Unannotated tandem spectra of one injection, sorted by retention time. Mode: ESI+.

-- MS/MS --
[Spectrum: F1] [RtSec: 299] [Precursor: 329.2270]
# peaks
81.070 Th, 14
93.068 Th, 15
95.084 Th, 14
105.033 Th, 30
107.084 Th, 18
109.099 Th, 17
119.085 Th, 13
121.102 Th, 14
123.078 Th, 13
133.025 Th, 13
133.100 Th, 16
139.110 Th, 23
149.058 Th, 100
155.105 Th, 16
157.120 Th, 24
173.116 Th, 12
211.132 Th, 12
293.208 Th, 17

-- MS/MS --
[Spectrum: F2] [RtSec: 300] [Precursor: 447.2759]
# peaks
109.099 Th, 4
125.094 Th, 8
137.094 Th, 8
139.109 Th, 5
142.157 Th, 12
149.058 Th, 20
154.121 Th, 4
163.073 Th, 4
189.110 Th, 6
203.125 Th, 4
227.125 Th, 15
239.125 Th, 13
241.139 Th, 5
245.135 Th, 8
259.150 Th, 5
333.090 Th, 8
445.262 Th, 6
447.278 Th, 100

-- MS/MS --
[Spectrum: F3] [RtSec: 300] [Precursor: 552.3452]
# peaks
125.095 Th, 4
245.134 Th, 3
249.146 Th, 3
265.140 Th, 3
267.154 Th, 3
290.208 Th, 21
291.214 Th, 5
292.221 Th, 4
308.219 Th, 3
335.179 Th, 6
364.244 Th, 3
382.255 Th, 7
534.335 Th, 7
535.336 Th, 3
549.300 Th, 12
549.365 Th, 22
550.366 Th, 13
552.346 Th, 100

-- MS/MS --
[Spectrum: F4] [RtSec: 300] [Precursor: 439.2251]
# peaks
109.101 Th, 5
123.054 Th, 32
127.111 Th, 8
133.100 Th, 5
135.078 Th, 4
141.065 Th, 36
142.159 Th, 6
149.058 Th, 13
149.097 Th, 6
158.118 Th, 6
163.110 Th, 5
227.123 Th, 5
418.325 Th, 10
419.284 Th, 13
436.270 Th, 21
436.330 Th, 8
437.293 Th, 100
439.224 Th, 78

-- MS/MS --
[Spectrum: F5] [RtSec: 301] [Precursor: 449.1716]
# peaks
121.100 Th, 4
125.095 Th, 7
137.057 Th, 6
139.110 Th, 10
142.157 Th, 40
171.101 Th, 4
189.110 Th, 5
203.126 Th, 7
227.124 Th, 9
241.141 Th, 8
245.136 Th, 10
259.150 Th, 6
260.126 Th, 4
333.089 Th, 26
334.093 Th, 5
447.234 Th, 8
447.278 Th, 28
449.172 Th, 100

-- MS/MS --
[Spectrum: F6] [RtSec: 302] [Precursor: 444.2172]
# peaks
95.084 Th, 7
105.032 Th, 16
125.094 Th, 11
133.063 Th, 7
133.099 Th, 8
139.110 Th, 10
142.157 Th, 17
145.048 Th, 9
149.058 Th, 100
150.063 Th, 12
159.064 Th, 8
163.074 Th, 9
163.109 Th, 9
203.124 Th, 9
227.124 Th, 14
245.135 Th, 13
253.140 Th, 10
259.151 Th, 10

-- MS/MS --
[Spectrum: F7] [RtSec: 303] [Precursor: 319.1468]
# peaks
93.067 Th, 5
105.068 Th, 6
109.065 Th, 5
141.088 Th, 5
145.098 Th, 5
149.056 Th, 5
197.111 Th, 16
221.199 Th, 6
245.072 Th, 6
260.119 Th, 5
277.260 Th, 9
300.231 Th, 6
303.240 Th, 9
305.254 Th, 57
317.162 Th, 5
317.220 Th, 10
317.254 Th, 5
319.149 Th, 100

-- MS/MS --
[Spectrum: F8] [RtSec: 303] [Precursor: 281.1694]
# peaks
79.053 Th, 8
81.070 Th, 16
93.071 Th, 8
95.084 Th, 16
107.085 Th, 10
109.100 Th, 15
133.099 Th, 8
136.116 Th, 8
137.098 Th, 9
140.106 Th, 11
147.117 Th, 8
152.106 Th, 8
154.121 Th, 10
193.165 Th, 8
210.183 Th, 100
211.186 Th, 25
220.202 Th, 14
263.246 Th, 8

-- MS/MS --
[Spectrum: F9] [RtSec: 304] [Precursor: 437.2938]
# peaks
123.054 Th, 15
141.063 Th, 12
276.153 Th, 3
317.181 Th, 5
434.251 Th, 4
435.265 Th, 100
437.292 Th, 23

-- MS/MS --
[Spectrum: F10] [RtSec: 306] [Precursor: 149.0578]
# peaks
77.039 Th, 13
95.048 Th, 23
105.033 Th, 100
106.036 Th, 4
149.058 Th, 17

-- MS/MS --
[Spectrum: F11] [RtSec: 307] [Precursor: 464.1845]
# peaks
105.032 Th, 13
128.141 Th, 4
149.021 Th, 26
149.058 Th, 100
150.024 Th, 4
150.061 Th, 11
170.116 Th, 9
193.084 Th, 5
233.077 Th, 3
403.166 Th, 4
461.250 Th, 5
461.295 Th, 9
462.304 Th, 8

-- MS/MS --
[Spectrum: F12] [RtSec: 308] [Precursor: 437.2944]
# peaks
123.053 Th, 15
125.093 Th, 3
141.064 Th, 16
261.121 Th, 8
276.156 Th, 8
317.181 Th, 33
318.183 Th, 4
319.186 Th, 4
418.326 Th, 5
419.281 Th, 4
420.339 Th, 4
434.268 Th, 3
434.319 Th, 12
435.192 Th, 5
435.265 Th, 100
435.314 Th, 10
437.293 Th, 34

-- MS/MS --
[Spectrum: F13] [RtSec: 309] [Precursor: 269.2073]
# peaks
81.068 Th, 11
91.051 Th, 9
93.069 Th, 10
95.083 Th, 11
96.067 Th, 9
97.065 Th, 10
105.068 Th, 15
107.084 Th, 14
109.073 Th, 8
121.098 Th, 14
131.082 Th, 9
145.099 Th, 10
163.111 Th, 8
221.199 Th, 64
240.229 Th, 17
249.142 Th, 20
267.152 Th, 100
267.242 Th, 8

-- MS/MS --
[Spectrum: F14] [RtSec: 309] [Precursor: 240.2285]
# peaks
79.051 Th, 4
95.049 Th, 5
105.032 Th, 100
106.035 Th, 15
107.081 Th, 3
148.072 Th, 4
152.105 Th, 4
163.074 Th, 28
164.077 Th, 5
166.122 Th, 15
178.121 Th, 4
183.173 Th, 5
187.062 Th, 3
211.060 Th, 3
238.233 Th, 4
240.230 Th, 32

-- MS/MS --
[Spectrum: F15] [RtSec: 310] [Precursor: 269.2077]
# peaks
79.053 Th, 11
81.069 Th, 16
91.054 Th, 9
93.068 Th, 9
105.069 Th, 9
107.084 Th, 18
109.100 Th, 10
119.082 Th, 7
121.098 Th, 12
133.101 Th, 15
143.084 Th, 9
183.173 Th, 12
221.197 Th, 15
240.229 Th, 100
241.231 Th, 9
249.142 Th, 22
254.247 Th, 11
267.153 Th, 72

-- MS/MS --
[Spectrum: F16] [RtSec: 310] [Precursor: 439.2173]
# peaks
123.054 Th, 12
133.100 Th, 11
141.062 Th, 11
261.119 Th, 32
276.158 Th, 23
317.181 Th, 60
318.184 Th, 20
418.321 Th, 15
419.320 Th, 15
420.336 Th, 41
421.344 Th, 17
436.268 Th, 100
436.331 Th, 18
437.207 Th, 30
437.245 Th, 40
437.280 Th, 48
437.331 Th, 46
439.223 Th, 32

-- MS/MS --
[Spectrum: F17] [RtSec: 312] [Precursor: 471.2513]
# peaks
125.095 Th, 30
128.141 Th, 24
135.115 Th, 20
142.157 Th, 57
154.120 Th, 22
163.111 Th, 31
171.100 Th, 16
172.129 Th, 20
189.110 Th, 23
209.112 Th, 18
227.125 Th, 64
245.135 Th, 59
261.106 Th, 30
296.256 Th, 31
468.359 Th, 100
469.138 Th, 17
469.264 Th, 29
469.362 Th, 58

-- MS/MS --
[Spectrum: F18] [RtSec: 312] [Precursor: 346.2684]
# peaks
93.067 Th, 2
105.032 Th, 15
107.084 Th, 3
121.026 Th, 17
132.080 Th, 5
134.092 Th, 2
146.093 Th, 4
147.104 Th, 2
149.058 Th, 49
150.062 Th, 4
160.109 Th, 7
165.052 Th, 57
166.056 Th, 3
344.254 Th, 4
346.269 Th, 100

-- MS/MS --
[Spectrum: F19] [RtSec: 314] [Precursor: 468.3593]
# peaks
125.095 Th, 12
142.157 Th, 33
154.121 Th, 32
163.110 Th, 8
172.131 Th, 52
197.151 Th, 11
227.124 Th, 18
261.105 Th, 15
296.254 Th, 16
326.227 Th, 20
327.232 Th, 8
465.240 Th, 17
465.279 Th, 11
465.323 Th, 16
466.242 Th, 10
466.282 Th, 8
466.341 Th, 25
468.361 Th, 100

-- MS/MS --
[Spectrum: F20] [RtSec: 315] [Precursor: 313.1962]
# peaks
81.070 Th, 8
93.069 Th, 7
95.085 Th, 11
97.098 Th, 7
105.032 Th, 29
105.068 Th, 6
107.085 Th, 7
111.079 Th, 7
119.082 Th, 10
123.080 Th, 13
125.094 Th, 12
133.101 Th, 7
145.101 Th, 6
147.115 Th, 7
149.058 Th, 100
163.112 Th, 6
263.078 Th, 6
293.253 Th, 7

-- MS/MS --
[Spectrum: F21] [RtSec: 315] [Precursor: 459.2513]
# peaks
105.032 Th, 18
109.097 Th, 14
125.094 Th, 16
133.099 Th, 23
149.057 Th, 100
151.109 Th, 21
163.073 Th, 16
170.116 Th, 24
173.077 Th, 17
189.110 Th, 13
227.125 Th, 27
233.073 Th, 13
245.134 Th, 16
253.139 Th, 59
456.294 Th, 15
456.359 Th, 18
457.254 Th, 19
457.306 Th, 35

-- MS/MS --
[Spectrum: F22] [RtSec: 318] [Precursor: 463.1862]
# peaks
95.084 Th, 2
107.084 Th, 2
125.094 Th, 2
149.057 Th, 2
227.122 Th, 1
233.073 Th, 4
261.107 Th, 2
280.187 Th, 7
347.104 Th, 20
348.107 Th, 5
443.320 Th, 1
446.318 Th, 2
460.273 Th, 2
460.301 Th, 2
461.244 Th, 5
461.282 Th, 9
461.328 Th, 5
463.186 Th, 100

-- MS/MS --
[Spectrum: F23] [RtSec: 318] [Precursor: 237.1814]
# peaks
81.070 Th, 9
91.054 Th, 8
93.069 Th, 8
95.045 Th, 4
97.065 Th, 8
98.974 Th, 4
105.032 Th, 100
105.070 Th, 10
107.083 Th, 7
109.065 Th, 4
123.116 Th, 5
127.109 Th, 4
131.082 Th, 4
133.098 Th, 16
140.105 Th, 13
151.110 Th, 12
163.073 Th, 28
197.010 Th, 4

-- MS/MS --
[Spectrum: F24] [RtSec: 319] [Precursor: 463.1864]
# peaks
125.093 Th, 3
149.058 Th, 3
170.115 Th, 6
189.110 Th, 3
227.125 Th, 5
233.076 Th, 4
243.081 Th, 4
347.105 Th, 24
348.107 Th, 5
362.261 Th, 4
443.266 Th, 2
460.265 Th, 3
460.291 Th, 2
460.331 Th, 3
461.245 Th, 5
461.288 Th, 10
461.327 Th, 6
463.186 Th, 100

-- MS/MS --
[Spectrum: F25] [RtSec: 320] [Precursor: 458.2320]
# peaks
95.084 Th, 9
105.032 Th, 26
125.094 Th, 14
147.114 Th, 9
149.057 Th, 100
150.061 Th, 15
163.073 Th, 47
170.115 Th, 9
189.110 Th, 9
227.125 Th, 10
347.107 Th, 12
362.264 Th, 12
392.312 Th, 11
455.223 Th, 12
456.223 Th, 12
456.270 Th, 9
456.298 Th, 11
456.358 Th, 26

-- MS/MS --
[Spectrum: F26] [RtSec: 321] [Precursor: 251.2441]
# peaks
95.058 Th, 1
95.084 Th, 1
96.066 Th, 1
109.074 Th, 4
110.081 Th, 1
123.088 Th, 1
139.121 Th, 2
151.121 Th, 1
152.129 Th, 10
153.132 Th, 1
165.136 Th, 5
166.142 Th, 1
179.152 Th, 1
181.168 Th, 2
194.176 Th, 1
207.181 Th, 1
251.244 Th, 100

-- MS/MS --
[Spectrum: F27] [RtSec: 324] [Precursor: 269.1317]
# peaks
79.054 Th, 6
81.068 Th, 8
105.030 Th, 7
105.068 Th, 7
109.063 Th, 15
109.097 Th, 11
119.082 Th, 5
146.993 Th, 6
149.094 Th, 6
159.116 Th, 6
201.042 Th, 5
209.113 Th, 10
219.051 Th, 13
243.091 Th, 5
249.143 Th, 29
267.152 Th, 100
269.129 Th, 8

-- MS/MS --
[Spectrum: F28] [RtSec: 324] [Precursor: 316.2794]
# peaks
93.069 Th, 5
95.085 Th, 5
105.032 Th, 15
109.098 Th, 4
121.098 Th, 6
144.079 Th, 5
149.057 Th, 35
150.060 Th, 6
156.172 Th, 5
174.181 Th, 8
186.219 Th, 14
250.250 Th, 9
260.236 Th, 5
262.249 Th, 6
278.245 Th, 9
280.259 Th, 28
281.261 Th, 5
314.337 Th, 100

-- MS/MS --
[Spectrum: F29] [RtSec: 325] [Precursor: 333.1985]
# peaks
81.068 Th, 9
93.066 Th, 9
95.085 Th, 14
105.032 Th, 32
107.084 Th, 12
109.101 Th, 14
121.099 Th, 10
123.116 Th, 5
133.099 Th, 5
135.116 Th, 7
149.057 Th, 100
150.058 Th, 11
155.105 Th, 6
165.125 Th, 7
279.226 Th, 6
316.254 Th, 10
331.184 Th, 20
333.200 Th, 15

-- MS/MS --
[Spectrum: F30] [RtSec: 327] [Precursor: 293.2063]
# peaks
81.068 Th, 7
83.084 Th, 4
93.069 Th, 5
95.084 Th, 8
105.069 Th, 5
107.084 Th, 7
109.099 Th, 6
121.099 Th, 5
135.114 Th, 5
149.094 Th, 4
151.107 Th, 4
154.121 Th, 11
163.109 Th, 4
166.119 Th, 5
224.197 Th, 100
225.202 Th, 14
234.218 Th, 9
266.243 Th, 4

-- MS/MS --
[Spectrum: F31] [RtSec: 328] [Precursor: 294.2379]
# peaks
79.054 Th, 7
81.069 Th, 11
83.085 Th, 10
93.069 Th, 13
95.047 Th, 8
95.084 Th, 11
105.068 Th, 10
107.084 Th, 14
109.099 Th, 9
121.098 Th, 11
133.063 Th, 29
135.114 Th, 10
149.130 Th, 9
151.110 Th, 10
154.119 Th, 16
224.197 Th, 100
225.201 Th, 12
234.219 Th, 9

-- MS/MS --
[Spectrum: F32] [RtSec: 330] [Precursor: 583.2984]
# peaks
97.100 Th, 3
123.040 Th, 3
125.093 Th, 5
153.087 Th, 2
189.108 Th, 3
211.091 Th, 6
227.123 Th, 5
267.153 Th, 5
343.144 Th, 3
373.213 Th, 3
395.197 Th, 20
396.196 Th, 3
409.213 Th, 10
410.219 Th, 3
423.193 Th, 6
580.344 Th, 9
581.322 Th, 14
583.298 Th, 100

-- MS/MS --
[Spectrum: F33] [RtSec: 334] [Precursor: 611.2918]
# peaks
125.094 Th, 1
189.109 Th, 2
197.076 Th, 2
211.091 Th, 6
213.108 Th, 2
227.124 Th, 4
228.128 Th, 1
401.210 Th, 1
403.213 Th, 1
415.223 Th, 1
423.191 Th, 19
424.195 Th, 5
437.207 Th, 11
438.210 Th, 3
608.359 Th, 1
609.315 Th, 3
609.434 Th, 1
611.293 Th, 100

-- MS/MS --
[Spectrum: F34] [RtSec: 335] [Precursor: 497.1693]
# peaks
93.069 Th, 2
95.084 Th, 2
133.083 Th, 4
145.099 Th, 2
149.058 Th, 2
157.080 Th, 2
233.075 Th, 11
234.078 Th, 2
261.106 Th, 3
283.169 Th, 2
305.095 Th, 2
381.087 Th, 12
463.357 Th, 2
494.304 Th, 2
494.367 Th, 3
495.285 Th, 4
495.372 Th, 2
497.169 Th, 100

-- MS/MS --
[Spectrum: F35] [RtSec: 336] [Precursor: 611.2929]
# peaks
125.092 Th, 2
189.109 Th, 2
197.075 Th, 3
211.091 Th, 6
213.111 Th, 2
227.123 Th, 6
228.125 Th, 2
267.154 Th, 2
401.212 Th, 2
423.191 Th, 19
424.195 Th, 4
437.205 Th, 9
438.215 Th, 3
608.339 Th, 2
608.375 Th, 2
609.319 Th, 6
609.426 Th, 2
611.291 Th, 100

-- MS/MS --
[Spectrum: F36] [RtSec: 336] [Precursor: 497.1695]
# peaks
89.059 Th, 2
109.098 Th, 2
133.084 Th, 3
149.058 Th, 2
157.082 Th, 2
233.074 Th, 20
234.079 Th, 3
261.106 Th, 3
283.170 Th, 2
305.095 Th, 2
381.088 Th, 17
382.091 Th, 4
494.243 Th, 2
494.310 Th, 2
494.370 Th, 1
495.283 Th, 3
495.370 Th, 2
497.169 Th, 100

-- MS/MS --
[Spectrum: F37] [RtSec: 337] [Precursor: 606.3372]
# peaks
125.094 Th, 38
153.088 Th, 18
171.098 Th, 17
189.109 Th, 33
213.108 Th, 30
227.125 Th, 100
228.127 Th, 21
245.137 Th, 19
261.109 Th, 12
365.131 Th, 20
383.201 Th, 27
397.216 Th, 27
401.209 Th, 41
415.222 Th, 21
423.194 Th, 23
571.300 Th, 21
603.373 Th, 57
604.381 Th, 32

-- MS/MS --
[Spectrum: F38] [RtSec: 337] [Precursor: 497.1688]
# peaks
157.081 Th, 1
233.075 Th, 31
234.078 Th, 3
261.106 Th, 1
277.062 Th, 1
305.093 Th, 2
381.088 Th, 29
382.091 Th, 7
495.286 Th, 1
497.169 Th, 100

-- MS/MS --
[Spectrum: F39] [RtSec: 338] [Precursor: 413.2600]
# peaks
89.058 Th, 5
107.083 Th, 8
125.059 Th, 5
125.092 Th, 7
149.092 Th, 5
159.114 Th, 5
175.108 Th, 5
209.118 Th, 5
227.122 Th, 6
296.251 Th, 5
302.206 Th, 5
398.291 Th, 5
410.243 Th, 6
410.274 Th, 6
411.218 Th, 7
411.259 Th, 8
411.291 Th, 9
413.262 Th, 100

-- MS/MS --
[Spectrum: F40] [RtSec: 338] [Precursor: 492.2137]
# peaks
105.032 Th, 18
149.021 Th, 7
149.057 Th, 100
150.060 Th, 10
163.073 Th, 12
193.046 Th, 3
193.085 Th, 5
233.075 Th, 28
277.063 Th, 6
381.087 Th, 31
489.272 Th, 6
489.322 Th, 6
490.279 Th, 3
490.310 Th, 3

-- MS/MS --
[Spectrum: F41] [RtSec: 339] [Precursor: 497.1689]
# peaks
89.058 Th, 1
105.033 Th, 1
129.050 Th, 6
133.084 Th, 1
149.057 Th, 1
163.073 Th, 1
233.074 Th, 28
234.078 Th, 4
261.105 Th, 2
277.063 Th, 14
278.068 Th, 3
375.137 Th, 2
381.088 Th, 26
382.092 Th, 5
494.316 Th, 1
495.283 Th, 2
497.169 Th, 100

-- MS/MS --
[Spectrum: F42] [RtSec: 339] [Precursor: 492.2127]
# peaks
105.032 Th, 32
129.051 Th, 9
145.098 Th, 5
149.022 Th, 32
149.057 Th, 100
150.060 Th, 8
163.073 Th, 63
164.076 Th, 9
193.082 Th, 7
233.075 Th, 26
249.104 Th, 5
277.062 Th, 27
375.135 Th, 9
381.088 Th, 27
489.278 Th, 16
489.326 Th, 12
490.281 Th, 10
490.361 Th, 5

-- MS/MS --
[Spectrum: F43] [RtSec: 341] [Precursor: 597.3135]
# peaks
107.084 Th, 1
125.095 Th, 3
143.104 Th, 1
171.098 Th, 2
183.097 Th, 2
189.109 Th, 3
211.091 Th, 6
227.124 Th, 4
387.229 Th, 4
409.212 Th, 22
410.216 Th, 6
437.208 Th, 9
438.209 Th, 2
594.323 Th, 1
594.395 Th, 1
595.332 Th, 10
595.411 Th, 1
597.313 Th, 100

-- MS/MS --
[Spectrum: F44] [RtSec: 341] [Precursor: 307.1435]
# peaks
79.051 Th, 8
97.098 Th, 8
107.084 Th, 10
125.096 Th, 15
148.071 Th, 9
171.028 Th, 8
181.121 Th, 7
189.041 Th, 22
199.065 Th, 7
209.047 Th, 17
217.072 Th, 15
227.055 Th, 46
235.081 Th, 14
245.067 Th, 100
263.076 Th, 58
291.192 Th, 9
291.275 Th, 10
301.094 Th, 9

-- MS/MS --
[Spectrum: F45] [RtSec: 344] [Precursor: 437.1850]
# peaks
93.070 Th, 1
105.069 Th, 1
107.084 Th, 1
109.100 Th, 1
119.084 Th, 2
120.087 Th, 1
135.080 Th, 2
136.081 Th, 1
137.091 Th, 1
145.100 Th, 1
163.070 Th, 1
303.117 Th, 3
375.246 Th, 1
434.246 Th, 1
434.315 Th, 1
435.263 Th, 16
435.348 Th, 1
437.185 Th, 100

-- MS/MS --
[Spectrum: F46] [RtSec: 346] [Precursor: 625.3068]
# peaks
211.090 Th, 6
227.124 Th, 4
437.206 Th, 20
438.211 Th, 5
477.980 Th, 5
539.996 Th, 12
558.005 Th, 4
622.016 Th, 100
623.019 Th, 26
625.307 Th, 67

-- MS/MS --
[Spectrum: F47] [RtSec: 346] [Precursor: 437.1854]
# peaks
93.070 Th, 2
107.083 Th, 3
119.084 Th, 3
121.097 Th, 1
133.102 Th, 1
135.079 Th, 2
137.093 Th, 2
147.115 Th, 2
155.104 Th, 2
269.198 Th, 1
303.112 Th, 2
417.250 Th, 1
417.337 Th, 2
434.250 Th, 3
435.174 Th, 1
435.264 Th, 36
435.353 Th, 2
437.185 Th, 100

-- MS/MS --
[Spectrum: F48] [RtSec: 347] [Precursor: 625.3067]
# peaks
437.207 Th, 8
475.985 Th, 3
477.979 Th, 5
539.995 Th, 12
558.006 Th, 4
622.016 Th, 100
623.019 Th, 25
625.307 Th, 26

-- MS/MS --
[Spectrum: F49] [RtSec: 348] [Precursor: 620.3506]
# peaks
189.110 Th, 6
227.124 Th, 15
331.947 Th, 10
351.953 Th, 9
381.123 Th, 7
393.962 Th, 18
397.214 Th, 8
413.968 Th, 12
415.225 Th, 14
415.964 Th, 13
455.978 Th, 19
457.975 Th, 7
475.985 Th, 23
477.980 Th, 38
539.994 Th, 100
540.998 Th, 13
558.006 Th, 33
617.355 Th, 7

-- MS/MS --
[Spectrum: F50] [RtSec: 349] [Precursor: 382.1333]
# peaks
81.069 Th, 10
109.101 Th, 12
123.115 Th, 17
133.100 Th, 9
159.113 Th, 9
195.002 Th, 35
213.033 Th, 100
243.097 Th, 11
259.087 Th, 14
335.142 Th, 33
379.197 Th, 9
379.240 Th, 15
379.280 Th, 14
379.328 Th, 48
380.247 Th, 9
380.289 Th, 9
380.328 Th, 26
382.128 Th, 35

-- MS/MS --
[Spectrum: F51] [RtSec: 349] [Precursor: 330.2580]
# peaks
79.053 Th, 7
81.068 Th, 14
93.068 Th, 12
95.085 Th, 16
99.080 Th, 9
105.031 Th, 28
107.084 Th, 9
109.098 Th, 18
119.083 Th, 9
121.098 Th, 12
125.093 Th, 9
135.115 Th, 12
147.114 Th, 11
149.057 Th, 100
149.092 Th, 8
149.128 Th, 12
150.059 Th, 9
155.069 Th, 9

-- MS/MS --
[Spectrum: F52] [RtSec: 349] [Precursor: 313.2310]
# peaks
81.068 Th, 11
91.051 Th, 9
93.068 Th, 14
95.083 Th, 20
105.032 Th, 43
107.083 Th, 11
109.099 Th, 15
117.067 Th, 11
119.083 Th, 13
121.099 Th, 17
133.101 Th, 8
135.078 Th, 7
135.112 Th, 12
147.112 Th, 10
149.057 Th, 100
149.093 Th, 10
155.104 Th, 9
295.224 Th, 7

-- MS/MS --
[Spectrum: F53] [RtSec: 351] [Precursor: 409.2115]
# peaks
109.100 Th, 6
112.074 Th, 7
125.093 Th, 8
133.100 Th, 7
145.099 Th, 7
149.130 Th, 6
151.073 Th, 6
155.103 Th, 6
159.113 Th, 6
209.074 Th, 31
209.110 Th, 12
249.139 Th, 7
337.282 Th, 9
388.316 Th, 6
406.330 Th, 10
407.233 Th, 28
407.322 Th, 13
409.212 Th, 100

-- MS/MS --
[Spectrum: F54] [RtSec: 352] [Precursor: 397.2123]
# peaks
93.067 Th, 7
99.043 Th, 13
109.100 Th, 8
121.097 Th, 7
125.093 Th, 6
133.100 Th, 9
163.107 Th, 10
209.114 Th, 8
221.115 Th, 6
285.096 Th, 7
351.181 Th, 12
353.188 Th, 12
371.209 Th, 6
378.254 Th, 7
395.136 Th, 11
395.233 Th, 15
395.324 Th, 9
397.212 Th, 100

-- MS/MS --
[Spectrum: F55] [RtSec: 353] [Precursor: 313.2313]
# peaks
81.068 Th, 17
93.068 Th, 10
95.083 Th, 14
97.063 Th, 7
105.032 Th, 34
107.085 Th, 7
109.099 Th, 16
119.084 Th, 5
121.101 Th, 6
125.092 Th, 5
133.100 Th, 7
137.094 Th, 8
142.937 Th, 7
145.099 Th, 5
149.057 Th, 100
155.104 Th, 12
245.070 Th, 6
268.259 Th, 6

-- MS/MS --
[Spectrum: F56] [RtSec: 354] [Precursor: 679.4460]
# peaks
335.213 Th, 3
337.097 Th, 14
337.231 Th, 2
338.103 Th, 3
357.272 Th, 1
363.111 Th, 2
363.208 Th, 2
365.128 Th, 12
365.186 Th, 4
365.222 Th, 8
366.133 Th, 3
366.227 Th, 2
367.202 Th, 8
368.206 Th, 2
415.276 Th, 3
676.421 Th, 2
677.425 Th, 6
679.446 Th, 100

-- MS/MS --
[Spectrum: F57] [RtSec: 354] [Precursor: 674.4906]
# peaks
117.089 Th, 36
133.085 Th, 16
149.059 Th, 13
175.130 Th, 25
227.125 Th, 27
337.098 Th, 100
357.272 Th, 17
359.178 Th, 17
361.188 Th, 18
363.112 Th, 18
363.176 Th, 16
363.206 Th, 24
365.129 Th, 52
365.191 Th, 19
365.223 Th, 40
367.204 Th, 14
671.376 Th, 14
672.410 Th, 14

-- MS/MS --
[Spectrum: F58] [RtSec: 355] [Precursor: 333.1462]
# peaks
105.032 Th, 32
149.057 Th, 100
150.060 Th, 13
197.009 Th, 3
215.019 Th, 4

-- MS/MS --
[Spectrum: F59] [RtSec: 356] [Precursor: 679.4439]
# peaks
149.056 Th, 10
211.201 Th, 5
334.091 Th, 6
337.098 Th, 53
338.102 Th, 12
357.272 Th, 24
358.272 Th, 4
363.177 Th, 4
363.207 Th, 9
365.128 Th, 25
365.189 Th, 12
365.221 Th, 20
366.131 Th, 4
366.190 Th, 3
366.225 Th, 6
415.273 Th, 3
677.426 Th, 14
679.444 Th, 100

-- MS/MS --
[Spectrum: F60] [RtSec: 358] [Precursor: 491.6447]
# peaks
105.031 Th, 44
106.035 Th, 4
149.057 Th, 68
150.060 Th, 7
178.998 Th, 5
197.008 Th, 8
215.018 Th, 12
267.049 Th, 8
285.059 Th, 9
334.090 Th, 100
335.092 Th, 14
345.057 Th, 4
371.072 Th, 14
389.082 Th, 10
475.096 Th, 34
476.100 Th, 9

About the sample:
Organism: Homo sapiens
Instrument: impact
Sample: extract: methanol-water (1:1); clinical group: healthy; material: feces; method: C18 reverse phase, positive ESI, Bruker Maxis Impact
Dataset: SEED Grants - - Fecal
